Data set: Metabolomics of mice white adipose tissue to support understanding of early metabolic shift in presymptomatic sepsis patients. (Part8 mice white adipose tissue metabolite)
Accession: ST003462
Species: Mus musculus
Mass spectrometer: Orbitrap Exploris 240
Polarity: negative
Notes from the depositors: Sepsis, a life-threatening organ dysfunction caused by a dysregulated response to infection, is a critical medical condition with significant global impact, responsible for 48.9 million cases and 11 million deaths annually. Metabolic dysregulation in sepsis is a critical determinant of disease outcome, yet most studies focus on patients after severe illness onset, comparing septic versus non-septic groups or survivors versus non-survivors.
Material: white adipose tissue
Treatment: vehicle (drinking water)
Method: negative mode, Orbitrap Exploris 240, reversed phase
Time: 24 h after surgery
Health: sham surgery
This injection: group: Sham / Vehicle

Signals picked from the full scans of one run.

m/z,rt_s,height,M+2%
679.705,571,3.2e4,-
404.954,571,3.1e4,-
181.908,571,3.0e4,-
171.947,571,4.1e4,-
515.824,571,3.4e4,-
187.097,571,3.3e4,-
318.872,571,3.2e4,-
114.949,571,3.1e4,-
251.938,571,2.9e4,-
483.791,571,2.9e4,-
591.986,572,4.3e4,-
517.779,572,3.6e4,-
778.711,572,3.2e4,-
343.893,572,3.1e4,-
617.358,573,1.1e5,-
507.876,573,4.0e4,-
464.803,573,4.7e4,-
306.908,573,3.4e4,-
248.922,573,3.3e4,-
173.876,573,3.1e4,-
305.910,573,3.1e4,-
191.932,574,5.7e4,-
324.835,574,5.5e4,-
390.873,574,3.8e4,-
756.739,574,3.5e4,-
403.849,574,3.3e4,-
666.060,575,5.8e4,-
147.942,575,3.4e4,-
146.884,575,3.4e4,-
158.893,575,3.2e4,-
661.384,575,8.2e4,-
126.874,575,4.3e4,-
215.862,575,2.8e4,-
231.871,576,4.8e4,-
266.896,576,4.1e4,-
164.896,576,4.1e4,-
264.889,576,3.4e4,-
183.856,577,8.9e4,-
338.874,577,4.8e4,-
86.947,577,4.2e4,-
451.808,577,3.8e4,-
616.769,577,3.8e4,-
228.897,577,3.7e4,-
236.920,577,3.4e4,-
274.960,577,3.3e4,-
157.863,577,3.2e4,-
285.853,577,2.9e4,-
539.103,577,2.8e4,-
328.891,577,2.8e4,-
223.901,577,1.0e5,-
102.934,577,8.4e4,-
705.410,577,4.9e4,-
141.936,577,4.5e4,-
104.929,577,4.4e4,-
263.866,577,3.8e4,-
162.934,577,3.7e4,-
132.923,577,3.7e4,-
223.951,577,3.5e4,-
89.941,577,3.4e4,-
204.974,577,3.3e4,-
276.896,577,3.3e4,-
550.799,577,3.0e4,-
679.705,577,2.9e4,-
270.971,578,4.0e4,-
624.708,578,3.9e4,-
178.904,578,3.7e4,-
519.778,578,3.5e4,-
209.919,579,4.4e4,-
251.938,579,3.8e4,-
176.949,579,3.4e4,-
749.436,579,3.4e4,-
306.908,579,4.0e4,-
302.874,579,3.9e4,-
673.742,579,3.8e4,-
541.824,579,3.7e4,-
860.679,579,3.4e4,-
407.879,579,3.1e4,-
402.851,579,3.0e4,-
290.890,580,3.3e4,-
100.953,580,3.0e4,-
530.792,580,2.9e4,-
318.872,580,2.8e4,-
672.780,580,3.6e4,-
214.926,580,3.3e4,-
246.908,580,3.1e4,-
221.842,580,3.0e4,-
146.942,580,2.8e4,-
203.074,580,2.8e4,-
446.088,581,7.3e4,-
436.060,581,5.2e4,-
119.033,581,3.5e4,-
666.841,581,2.8e4,-
357.922,582,3.5e4,-
320.834,582,3.4e4,-
418.846,582,3.2e4,-
261.881,582,3.1e4,-
410.812,583,5.0e4,-
189.940,583,3.8e4,-
309.174,583,3.2e4,-
348.839,583,3.0e4,-
